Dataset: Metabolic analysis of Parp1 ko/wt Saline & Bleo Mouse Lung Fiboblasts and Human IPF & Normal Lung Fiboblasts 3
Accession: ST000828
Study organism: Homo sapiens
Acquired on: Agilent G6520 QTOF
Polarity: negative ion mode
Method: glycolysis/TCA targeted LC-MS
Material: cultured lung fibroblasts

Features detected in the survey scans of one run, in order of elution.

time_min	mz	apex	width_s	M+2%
10.46	1045.999	8.3e2	12	-
10.46	693.970	8.2e2	35	-
10.46	796.020	8.0e2	6	-
10.46	235.180	7.7e2	92	-
10.46	882.028	7.3e2	5	-
10.46	1043.038	6.7e2	11	-
10.46	1063.017	6.0e2	31	-
10.46	603.957	5.9e2	40	-
10.46	999.012	5.7e2	28	-
10.46	1010.021	5.2e2	9	-
10.46	707.996	5.0e2	37	-
10.46	1034.988	5.0e2	43	-
10.47	985.003	4.8e2	14	-
10.49	248.041	9.9e2	9	-
10.49	124.041	6.5e2	16	-
10.49	288.905	6.3e2	14	-
10.51	994.028	5.9e2	35	-
10.51	186.113	5.0e2	9	-
10.52	305.023	8.9e2	13	-
10.52	245.044	6.9e2	28	-
10.52	223.022	6.2e2	11	-
10.54	136.963	1.1e3	64	-
10.54	250.040	4.8e2	13	-
10.56	116.072	6.5e2	31	-
10.56	142.018	4.8e2	6	-
10.57	339.025	6.7e2	12	-
10.57	195.810	5.5e2	14	-
10.59	138.018	6.6e2	14	-
10.64	909.052	5.6e2	92	-
10.64	159.843	5.1e2	9	-
10.64	113.020	4.9e2	15	-
10.66	118.965	5.1e2	13	-
10.67	209.067	5.8e2	28	-
10.69	1010.017	4.9e2	20	-
10.71	171.101	1.1e3	20	-
10.71	263.053	8.1e2	10	-
10.71	325.014	7.8e2	6	-
10.71	158.126	4.8e2	10	-
10.74	76.955	5.1e2	21	-
10.76	174.989	5.8e2	20	-
10.79	176.044	1.1e3	63	-
10.81	994.027	4.9e2	19	-
10.82	305.024	7.6e2	8	-
10.86	248.045	6.9e2	8	-
10.86	271.158	6.5e2	8	-
10.89	227.200	1.1e3	36	-
10.89	161.841	6.1e2	28	-
10.91	299.002	9.2e2	24	-
10.92	235.178	6.7e2	12	-
10.95	288.908	8.5e2	49	-
10.97	263.052	7.2e2	8	-
10.97	271.087	6.3e2	11	-
10.97	177.040	5.0e2	17	-
11.00	284.267	1.2e3	44	-
11.05	199.168	8.1e2	15	-
11.05	262.063	5.5e2	8	-
11.05	982.562	5.4e2	8	-
11.05	269.245	5.1e2	27	-
11.05	233.924	4.9e2	9	-
11.07	263.056	7.7e2	5	-
11.07	983.253	6.0e2	8	-
11.09	136.966	8.2e2	15	-
11.10	339.023	5.9e2	8	-
11.12	235.180	6.7e2	37	-
11.12	339.031	5.7e2	26	-
11.12	161.843	5.5e2	9	-
11.14	130.087	6.1e2	45	-
11.15	249.972	4.9e2	12	-
11.17	387.019	8.7e2	8	-
11.17	152.937	5.4e2	9	-
11.19	271.084	5.3e2	22	-
11.19	865.997	5.2e2	29	91
11.19	126.045	5.0e2	10	-
11.20	882.022	9.4e2	10	-
11.20	757.970	7.5e2	5	-
11.20	968.992	7.2e2	6	-
11.20	828.993	7.1e2	5	-
11.20	603.956	6.7e2	20	-
11.20	725.533	6.2e2	16	-
11.20	142.021	5.7e2	37	-
11.20	357.933	5.7e2	11	-
11.20	1090.031	5.4e2	16	-
11.22	305.020	1.3e3	11	-
11.22	223.023	8.0e2	39	-
11.22	989.014	6.7e2	19	-
11.22	782.002	5.4e2	15	-
11.24	177.040	6.2e2	33	-
11.25	130.087	7.5e2	16	-
11.25	195.812	5.3e2	18	-
11.25	994.019	4.9e2	16	-
11.27	227.201	1.0e3	31	-
11.27	479.072	5.0e2	14	-
11.29	709.939	5.9e2	43	-
11.30	325.017	1.0e3	75	-
11.32	192.957	5.6e2	26	-
11.32	173.956	5.0e2	18	-
11.34	263.052	7.7e2	32	-
11.35	248.042	8.9e2	44	-
11.37	253.218	7.5e2	13	-
11.37	171.101	7.2e2	14	-
11.39	284.267	1.3e3	28	-
11.39	316.063	5.1e2	22	-
11.40	159.845	7.2e2	27	-
11.40	199.170	6.4e2	8	-
11.40	241.072	5.0e2	8	-
11.42	136.892	6.9e2	25	-
11.44	882.034	4.9e2	6	-
11.45	982.290	9.5e2	9	-
11.45	693.977	7.1e2	8	-
11.45	603.963	5.5e2	12	-
11.45	137.032	5.2e2	18	-
11.45	1043.039	5.1e2	17	-
11.49	197.806	6.9e2	62	-
11.49	330.915	6.2e2	18	-
11.52	195.810	6.1e2	21	-
11.55	159.844	6.5e2	12	-
11.55	233.923	6.0e2	15	-
11.57	258.920	1.0e3	30	-
11.57	248.042	9.0e2	19	-
11.57	218.006	5.5e2	6	-
11.57	194.903	4.9e2	7	-
11.58	227.198	1.1e3	7	-
11.58	339.028	5.8e2	24	-
11.60	269.242	5.0e2	7	-
11.62	193.053	1.0e3	17	-
11.62	274.051	8.0e2	32	-
11.63	269.246	5.3e2	22	-
11.65	208.071	6.1e2	9	-
11.70	693.978	6.8e2	8	-
11.77	303.231	1.2e3	6	-
11.77	961.007	1.2e3	6	-
11.77	1080.009	1.2e3	13	-
11.77	593.978	1.1e3	7	-
11.77	1148.204	1.1e3	3	-
11.77	709.941	1.1e3	7	-
11.77	1031.997	1.1e3	5	-
11.77	867.001	1.0e3	7	-
11.77	757.978	1.0e3	5	-
11.77	866.003	8.8e2	5	-
11.77	994.024	8.0e2	18	-
11.77	884.000	7.4e2	13	-
11.77	963.000	7.3e2	3	-
11.77	337.232	7.2e2	9	-
11.77	725.534	7.2e2	6	-
11.77	245.042	5.7e2	17	-
11.78	253.216	1.1e3	10	-
11.78	241.218	1.1e3	14	-
11.78	193.058	9.5e2	9	-
11.78	234.921	5.1e2	12	-
11.78	145.014	4.9e2	5	-
11.80	174.985	6.8e2	4	-
11.80	199.169	5.6e2	14	-
11.82	136.891	7.1e2	15	-
11.82	116.072	5.4e2	15	-
11.83	171.102	9.9e2	31	-
11.83	177.039	7.0e2	8	-
11.85	241.215	1.2e3	80	-
11.85	909.053	5.6e2	39	-
11.88	288.909	9.4e2	26	-
11.88	101.024	8.5e2	18	-
11.93	174.992	7.6e2	9	-
11.95	152.884	5.0e2	13	-
11.97	234.926	5.9e2	15	-
11.98	285.101	1.1e3	8	-
11.98	364.886	5.0e2	14	-
12.00	130.086	5.8e2	21	-
12.02	796.021	1.3e3	9	-
12.02	1007.996	1.1e3	10	-
12.02	357.927	1.0e3	4	-
12.02	1046.004	9.9e2	5	-
12.02	181.008	9.1e2	15	-
12.02	113.022	8.5e2	7	-
12.02	968.996	8.3e2	18	-
12.02	882.017	7.8e2	13	-
12.02	1032.000	7.3e2	15	-
12.02	1090.031	7.2e2	4	-
12.02	877.000	7.0e2	7	-
12.02	887.988	6.3e2	7	-
12.02	994.029	6.1e2	5	-
12.05	387.022	1.2e3	6	-
12.05	227.200	1.1e3	69	-
12.05	347.010	6.0e2	8	-
12.05	200.888	5.2e2	8	-
12.10	171.136	1.3e3	20	-
12.10	285.098	9.3e2	18	-
12.10	183.004	5.6e2	24	-
12.11	208.936	1.2e3	12	-
12.15	199.169	6.6e2	11	-
12.16	235.179	7.8e2	90	-
12.16	152.882	7.7e2	46	-
12.16	233.923	5.6e2	21	-
12.26	141.124	9.9e2	22	-
12.26	250.834	5.8e2	7	-
12.26	132.920	4.9e2	15	-
12.28	130.088	5.7e2	9	-
12.30	728.996	1.0e3	12	-
12.30	969.012	5.2e2	8	-
12.31	469.023	5.3e2	8	-
12.31	709.930	4.8e2	10	-
12.33	201.025	6.2e2	17	-
12.33	194.936	5.3e2	12	-
12.33	989.015	5.0e2	17	-
12.35	299.003	8.9e2	75	-
12.35	263.011	8.2e2	8	-
12.35	253.212	7.0e2	8	-
12.35	427.012	6.3e2	5	-
12.35	316.806	6.0e2	19	-
12.35	909.992	5.3e2	9	-
12.35	1032.016	5.2e2	9	-
12.35	136.891	5.1e2	8	-
12.36	209.065	5.6e2	18	-
12.38	127.001	7.3e2	13	-
12.38	422.769	6.1e2	7	-
12.40	161.009	4.8e2	12	-
12.41	198.890	1.3e3	25	-
12.41	261.056	8.7e2	7	-
12.41	130.084	6.4e2	6	-
12.43	241.217	8.6e2	27	-
12.43	248.836	5.3e2	5	-
12.45	280.976	9.8e2	8	-
12.45	260.844	5.1e2	13	-
12.46	165.038	1.0e3	24	-
12.46	204.971	6.5e2	34	-
12.46	352.859	6.2e2	15	-
12.46	306.856	5.6e2	11	-
12.48	171.137	1.0e3	33	-
12.48	258.986	6.0e2	42	-
12.50	362.979	5.9e2	14	-
12.50	199.169	5.4e2	8	-
12.51	238.883	8.1e2	27	-
12.53	130.088	8.2e2	16	-
12.55	254.960	7.5e2	41	-
12.55	304.853	6.7e2	25	-
12.55	156.958	5.3e2	7	-
12.56	99.006	9.8e2	15	-
12.56	143.021	7.1e2	38	-
12.56	298.837	5.4e2	6	-
12.56	164.977	5.4e2	26	-
12.56	192.956	5.2e2	16	-
12.56	340.989	5.0e2	9	-
12.58	1005.977	7.5e2	8	-
12.58	316.802	7.2e2	8	-
12.58	362.816	5.2e2	16	-
12.58	208.069	5.0e2	24	-
12.60	939.995	1.1e3	4	-
12.60	200.886	1.0e3	18	-
12.60	1046.008	9.8e2	9	-
12.60	263.011	9.4e2	16	-
12.60	693.972	9.1e2	23	-
12.60	224.931	7.1e2	19	-
12.60	143.066	6.3e2	13	-
12.60	999.008	6.2e2	8	-
12.60	314.813	5.9e2	12	-
12.60	1005.003	5.2e2	12	-
12.60	368.972	5.1e2	13	-
12.60	134.972	4.9e2	30	-
12.61	280.973	8.9e2	23	-
12.61	304.856	7.8e2	10	-
12.61	257.045	6.7e2	31	-
12.61	227.202	6.6e2	8	-
12.61	194.940	5.1e2	27	-
12.61	136.893	4.8e2	14	-
12.63	188.939	1.1e3	81	-
12.63	280.892	7.4e2	8	-
12.63	410.986	6.0e2	13	-
12.63	306.852	5.6e2	40	-
12.65	238.883	7.5e2	8	-
12.65	94.980	7.3e2	31	-
12.65	286.971	6.3e2	15	-
12.65	245.043	5.7e2	8	-
12.65	422.773	5.1e2	17	-
12.66	286.909	7.8e2	10	-
12.68	230.918	6.3e2	18	-
12.68	187.098	5.3e2	4	-
12.70	328.983	1.0e3	51	-
12.70	262.928	6.0e2	58	-
12.71	200.890	8.5e2	47	-
12.71	362.809	5.4e2	16	-
12.71	260.841	5.3e2	17	-
12.73	983.993	1.0e3	14	-
12.73	304.855	8.3e2	16	-
12.73	352.860	7.4e2	11	-
12.73	410.984	5.7e2	13	-
12.74	1005.971	8.7e2	135	-
12.74	240.883	6.4e2	7	-
12.74	201.023	5.7e2	10	-
12.74	296.842	5.0e2	24	-
12.76	127.000	7.2e2	8	-
12.76	280.896	7.0e2	10	-
12.76	285.096	6.9e2	7	-
12.76	297.081	6.4e2	16	-
12.76	249.971	4.8e2	12	-
12.78	224.933	5.3e2	8	-
12.79	256.851	1.3e3	78	-
12.79	150.885	6.9e2	67	-
12.79	1046.003	5.1e2	32	-
12.79	282.889	5.0e2	33	-
12.81	204.968	1.0e3	39	-
12.81	174.922	5.3e2	10	-
12.83	121.029	1.1e3	35	-
12.83	280.976	8.4e2	14	-
12.83	227.203	7.7e2	6	-
12.83	280.893	6.2e2	21	-
12.83	288.903	5.3e2	16	-
12.83	340.990	5.0e2	8	-
12.84	222.935	1.2e3	40	-
12.84	174.989	6.4e2	16	-
12.84	230.915	5.9e2	14	-
12.86	241.214	7.5e2	10	-
12.86	304.854	7.1e2	19	-
12.86	909.055	5.9e2	91	-
12.86	156.959	5.1e2	5	-
12.88	298.841	5.9e2	27	-
12.88	60.017	5.8e2	58	-
12.89	201.026	6.6e2	7	-
12.89	257.048	6.3e2	36	-
12.89	316.806	6.2e2	17	-
12.91	304.937	1.1e3	43	-
12.91	286.910	9.4e2	8	-
12.91	581.955	7.6e2	41	-
12.91	143.019	5.9e2	10	-
12.91	224.929	4.9e2	7	-
12.93	285.100	1.2e3	38	-
12.93	983.996	1.0e3	13	-
12.94	134.899	8.8e2	10	-
12.94	269.242	6.5e2	17	-
12.96	345.013	5.8e2	25	-
12.96	127.000	5.3e2	9	-
12.98	132.919	5.1e2	34	-
12.99	176.043	9.6e2	8	-
12.99	171.103	7.0e2	14	-
12.99	230.919	5.1e2	8	-
13.01	141.124	1.1e3	42	-
13.01	227.201	8.9e2	53	-
13.01	755.989	7.3e2	9	-
13.01	709.939	6.4e2	29	-
13.03	1080.020	6.0e2	9	-
13.03	224.935	5.4e2	8	-
13.04	285.096	9.2e2	10	-
13.04	581.958	6.3e2	9	-
13.04	316.802	5.0e2	15	-
13.04	270.937	4.8e2	9	-
13.06	258.847	1.0e3	45	-
13.06	152.884	8.4e2	26	-
13.06	286.969	6.5e2	10	-
13.06	362.815	5.7e2	34	-
13.08	882.021	5.4e2	21	-
13.09	352.859	7.6e2	21	-
13.13	174.992	5.8e2	28	-
13.13	230.916	4.9e2	7	-
13.14	235.179	7.0e2	67	-
13.14	269.244	6.7e2	18	-
13.14	180.927	6.7e2	25	-
13.16	246.897	9.5e2	68	-
13.16	238.885	9.0e2	20	-
13.16	989.021	5.2e2	11	-
13.18	284.268	9.4e2	19	-
13.18	199.169	5.8e2	27	-
13.18	143.021	5.6e2	30	-
13.19	204.970	6.0e2	25	-
13.19	98.951	5.0e2	26	-
13.21	304.857	5.1e2	10	-
13.23	198.966	1.1e3	48	-
13.23	306.851	4.9e2	10	-
13.24	304.854	5.5e2	30	-
13.26	192.959	5.2e2	12	-
13.26	127.001	4.9e2	18	-
13.28	171.102	9.4e2	18	-
13.28	99.005	5.7e2	18	-
13.28	194.943	5.3e2	15	-
13.29	1008.006	5.6e2	31	-
13.31	352.855	6.1e2	10	-
13.31	208.070	4.9e2	9	-
13.36	285.096	8.9e2	10	-
13.36	156.961	6.2e2	9	-
13.37	241.216	9.8e2	67	-
13.37	201.028	6.9e2	10	-
13.37	245.042	6.3e2	19	-
13.37	288.903	6.1e2	29	-
13.41	238.883	6.7e2	20	-
13.41	210.928	6.0e2	19	-
13.42	693.969	5.4e2	27	-
13.44	280.975	5.2e2	14	-
13.47	285.100	1.1e3	33	-
13.47	232.998	7.5e2	18	-
13.51	193.050	7.8e2	21	-
13.51	201.024	6.0e2	10	-
13.52	299.006	8.4e2	21	-
13.52	240.882	7.2e2	18	-
13.52	581.956	6.9e2	40	-
13.52	978.971	6.9e2	11	-
13.52	994.023	5.4e2	28	-
13.52	258.987	4.8e2	19	-
13.54	256.853	7.7e2	9	-
13.56	245.040	5.6e2	10	-
13.57	200.889	7.8e2	19	-
13.57	709.939	6.3e2	46	-
13.59	208.070	6.0e2	17	-
13.59	939.998	5.0e2	71	-
13.62	171.102	8.5e2	11	-
